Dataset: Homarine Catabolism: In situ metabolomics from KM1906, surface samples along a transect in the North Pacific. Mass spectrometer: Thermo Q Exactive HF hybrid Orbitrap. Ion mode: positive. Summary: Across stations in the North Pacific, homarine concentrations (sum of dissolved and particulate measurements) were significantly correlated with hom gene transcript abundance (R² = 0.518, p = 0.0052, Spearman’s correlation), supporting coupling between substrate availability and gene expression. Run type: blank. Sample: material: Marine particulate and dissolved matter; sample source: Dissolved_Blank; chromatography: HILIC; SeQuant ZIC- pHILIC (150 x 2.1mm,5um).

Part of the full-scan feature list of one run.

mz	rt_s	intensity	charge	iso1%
111.044	219	1.8e4	-	-
249.185	219	1.8e4	-	-
280.164	219	1.6e4	-	-
288.253	219	1.5e4	-	-
117.067	219	1.4e4	-	-
105.045	220	4.2e4	-	-
342.108	220	3.8e4	-	-
275.175	220	1.5e4	-	-
240.171	220	1.5e4	-	-
209.129	220	1.4e4	-	-
213.094	220	1.4e4	-	-
127.050	221	2.7e4	-	-
460.270	221	1.6e4	-	-
437.346	221	1.6e4	-	-
136.062	221	1.5e4	-	-
366.373	221	1.4e4	-	-
366.051	222	4.7e4	-	-
401.887	222	2.1e4	-	-
142.004	222	1.8e4	-	-
136.112	222	1.7e4	-	-
104.037	223	2.3e4	-	-
144.081	223	1.7e4	-	-
284.295	223	1.6e4	-	-
138.091	223	1.4e4	-	-
145.097	224	2.8e4	-	-
521.359	224	1.6e4	-	-
197.154	224	1.6e4	-	-
227.201	225	2.0e4	-	-
278.212	225	1.9e4	-	-
185.154	225	1.5e4	-	-
99.068	226	4.1e4	-	-
411.109	226	3.0e4	-	-
193.095	226	2.1e4	-	-
209.154	226	1.9e4	-	-
170.154	226	1.6e4	-	-
129.066	227	1.8e4	-	-
122.071	227	1.5e4	-	-
203.107	227	1.4e4	-	-
85.051	227	1.4e4	-	-
125.043	228	2.0e4	-	-
212.165	228	1.7e4	-	-
537.167	228	1.6e4	-	-
183.113	228	1.6e4	-	-
202.032	228	1.5e4	-	-
172.133	228	1.4e4	-	-
275.277	229	1.4e4	-	-
173.092	231	1.9e4	-	-
432.239	231	1.7e4	-	-
478.865	232	2.8e4	-	-
110.060	233	4.4e4	-	-
271.275	233	1.7e4	-	-
117.041	233	2.5e4	-	-
209.102	233	1.6e4	-	-
258.279	233	1.4e4	-	-
159.999	234	4.4e4	-	-
474.894	234	3.6e4	-	-
469.939	234	1.5e4	-	-
173.129	234	1.5e4	-	-
306.181	234	1.4e4	-	-
316.188	235	1.8e4	-	-
140.011	235	1.7e4	-	-
72.045	235	1.6e4	-	-
65.027	235	1.4e4	-	-
161.005	236	7.1e4	-	-
182.118	236	5.1e4	-	-
394.353	236	1.7e4	-	-
227.301	236	1.6e4	-	-
168.123	236	1.5e4	-	-
140.046	237	4.0e4	-	-
143.082	237	1.7e4	-	-
153.077	237	1.7e4	-	-
148.039	237	1.4e4	-	-
227.212	237	1.4e4	-	-
166.080	238	2.2e4	-	-
160.023	238	1.5e4	-	-
222.149	239	1.5e4	-	-
143.107	240	2.0e4	-	-
183.102	240	1.9e4	-	-
180.982	240	1.7e4	-	-
198.113	240	1.7e4	-	-
319.055	240	1.6e4	-	-
202.217	240	1.5e4	-	-
338.056	241	6.3e4	-	-
396.916	242	3.8e4	-	-
537.166	242	1.5e4	-	-
383.114	243	3.3e4	-	-
89.073	243	1.5e4	-	-
97.051	243	1.5e4	-	-
226.211	244	1.6e4	-	-
130.065	244	1.5e4	-	-
154.086	245	2.0e4	-	-
120.056	245	1.9e4	-	-
171.102	245	1.8e4	-	-
211.097	245	1.6e4	-	-
350.327	245	1.5e4	-	-
98.084	246	2.3e4	-	-
165.139	246	1.9e4	-	-
334.311	246	1.8e4	-	-
155.082	246	1.6e4	-	-
88.096	246	1.5e4	-	-
